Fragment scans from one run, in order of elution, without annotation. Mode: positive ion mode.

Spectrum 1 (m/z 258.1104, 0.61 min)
104.108[100%],258.110[18%],125.000[10%],184.074[8%],86.097[6%]

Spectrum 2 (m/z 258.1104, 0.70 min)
104.108[100%],258.110[18%],125.000[11%],184.074[8%],86.097[7%]

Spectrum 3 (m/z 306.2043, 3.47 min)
288.217[100%],306.204[99%],156.175[13%],270.207[8%],289.178[4%]

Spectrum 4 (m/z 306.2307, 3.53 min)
288.217[100%],270.207[19%],156.175[10%]

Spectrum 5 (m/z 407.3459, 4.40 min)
389.336[100%],407.345[41%],387.329[13%],255.287[5%]

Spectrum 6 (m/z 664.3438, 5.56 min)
290.040[100%],326.062[90%],206.019[50%],120.966[31%],339.291[27%],164.009[25%],664.345[16%],228.085[16%],459.250[14%],308.052[13%]

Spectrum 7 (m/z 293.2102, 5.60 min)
293.209[100%],275.201[62%],133.101[11%],257.191[11%],147.117[10%],131.086[9%],95.086[9%],93.071[9%],81.071[9%],159.117[8%]

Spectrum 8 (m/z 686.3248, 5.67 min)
463.220[100%],686.325[43%],566.283[17%],524.274[15%],167.980[9%],650.305[6%],124.938[5%]

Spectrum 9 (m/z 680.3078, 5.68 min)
475.214[100%],457.203[34%],560.269[22%],210.969[9%],518.258[8%],172.954[6%],339.223[5%],154.942[5%],301.020[4%]

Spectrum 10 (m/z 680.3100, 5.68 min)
475.213[100%],457.204[28%],560.267[22%],518.259[7%],210.968[7%],596.270[6%],192.958[6%],239.996[5%],448.672[5%],299.225[4%]

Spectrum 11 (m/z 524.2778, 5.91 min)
463.220[100%],524.274[40%],167.980[30%],184.074[27%],185.077[10%],124.936[8%],104.106[7%],186.078[7%]

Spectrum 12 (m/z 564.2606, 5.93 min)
475.214[100%],457.203[34%],518.254[13%],210.969[11%],172.953[7%],498.228[7%],154.942[7%],228.979[6%],339.220[6%],91.953[5%]

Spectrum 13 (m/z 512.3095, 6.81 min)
451.256[100%],512.309[50%],167.980[41%],124.938[5%]

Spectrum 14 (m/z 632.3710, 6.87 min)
174.128[100%],192.139[47%],632.371[17%],485.264[10%],146.982[4%]

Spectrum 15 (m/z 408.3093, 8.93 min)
250.178[100%],81.019[80%],94.027[36%],266.173[27%],178.120[20%],221.175[20%],164.105[19%],150.089[15%],206.152[13%],192.137[12%]

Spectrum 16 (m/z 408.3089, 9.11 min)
250.178[100%],81.019[91%],94.027[49%],221.175[26%],150.090[24%],164.105[24%],178.121[22%],206.152[22%],192.136[17%],266.173[15%]

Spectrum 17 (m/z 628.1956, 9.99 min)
355.070[100%],285.010[69%],223.064[45%],299.062[43%],91.058[38%],225.043[27%],359.029[26%],371.101[24%],268.978[13%],429.088[10%]

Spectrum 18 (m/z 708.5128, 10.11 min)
495.267[100%],551.328[53%],439.204[52%],607.391[39%],663.454[37%],383.140[26%],327.078[11%],200.953[8%]

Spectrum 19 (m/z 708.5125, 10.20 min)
495.267[100%],551.329[65%],439.204[64%],607.392[55%],663.454[34%],383.141[27%],327.078[16%],671.862[4%]

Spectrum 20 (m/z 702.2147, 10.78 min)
355.070[100%],359.029[68%],285.010[67%],299.062[62%],91.058[58%],223.064[42%],225.043[36%],429.089[30%],371.101[23%],167.056[17%]

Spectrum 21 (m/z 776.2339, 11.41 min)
355.070[100%],299.062[70%],285.010[67%],359.028[48%],91.058[48%],223.064[30%],371.103[23%],225.044[23%],429.086[22%],167.055[18%]

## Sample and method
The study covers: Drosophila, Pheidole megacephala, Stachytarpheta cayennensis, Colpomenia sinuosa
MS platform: Q Exactive
Sample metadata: latitude and longitude as deposited: 21.63 N, 158.04 W; method: C18 reverse phase, positive mode, Q Exactive; material: insect; extract: methanol-water (4:1)
Project: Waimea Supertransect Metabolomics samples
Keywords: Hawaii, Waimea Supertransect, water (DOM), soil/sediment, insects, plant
